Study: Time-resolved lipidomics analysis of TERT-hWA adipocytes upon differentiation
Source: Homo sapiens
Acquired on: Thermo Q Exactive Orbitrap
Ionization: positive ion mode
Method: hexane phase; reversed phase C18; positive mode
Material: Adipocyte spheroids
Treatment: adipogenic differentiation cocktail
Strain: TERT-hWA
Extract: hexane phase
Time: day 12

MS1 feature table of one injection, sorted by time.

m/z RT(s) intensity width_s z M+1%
472.7955 1994 9.3e3 35 - -
270.9718 1997 3.1e4 55 - -
408.8606 1997 1.8e4 38 - -
482.8044 1997 1.5e4 33 - -
618.7778 1997 9.5e3 44 - -
557.3497 1997 8.5e3 49 - -
330.8637 1999 3.3e4 55 - -
578.7444 1999 1.3e4 74 - -
251.9408 1999 1.1e4 38 - -
366.8085 1999 9.1e3 19 - -
328.2132 1999 8.7e3 55 - -
381.8997 2002 1.4e4 60 - -
420.9014 2002 1.1e4 49 - -
702.7453 2002 7.7e3 33 - -
326.9865 2005 1.8e4 68 - -
400.9302 2005 1.3e4 55 - -
384.8327 2005 1.1e4 74 - -
634.7584 2005 1.1e4 85 - -
414.8177 2005 1.0e4 25 - -
273.1090 2005 8.9e3 27 - -
341.9051 2005 8.6e3 52 - -
283.8675 2005 8.5e3 77 - -
266.2334 2005 7.8e3 27 - -
690.7713 2005 7.6e3 19 - -
251.0009 2008 8.3e3 60 - -
307.9549 2010 1.4e4 68 - -
368.8662 2010 1.0e4 52 - -
584.7002 2010 1.0e4 96 - -
624.7331 2010 9.3e3 36 - -
464.8754 2013 9.7e3 41 - -
606.8063 2013 9.7e3 49 - -
394.9738 2013 9.4e3 33 - -
311.9739 2013 8.1e3 38 - -
296.8652 2013 7.6e3 14 - -
300.0250 2016 1.4e4 66 - -
371.8657 2016 8.9e3 44 - -
373.9696 2016 8.5e3 27 - -
252.1449 2016 7.9e3 19 - -
436.8786 2018 1.4e4 44 - -
354.9372 2018 1.2e4 96 - -
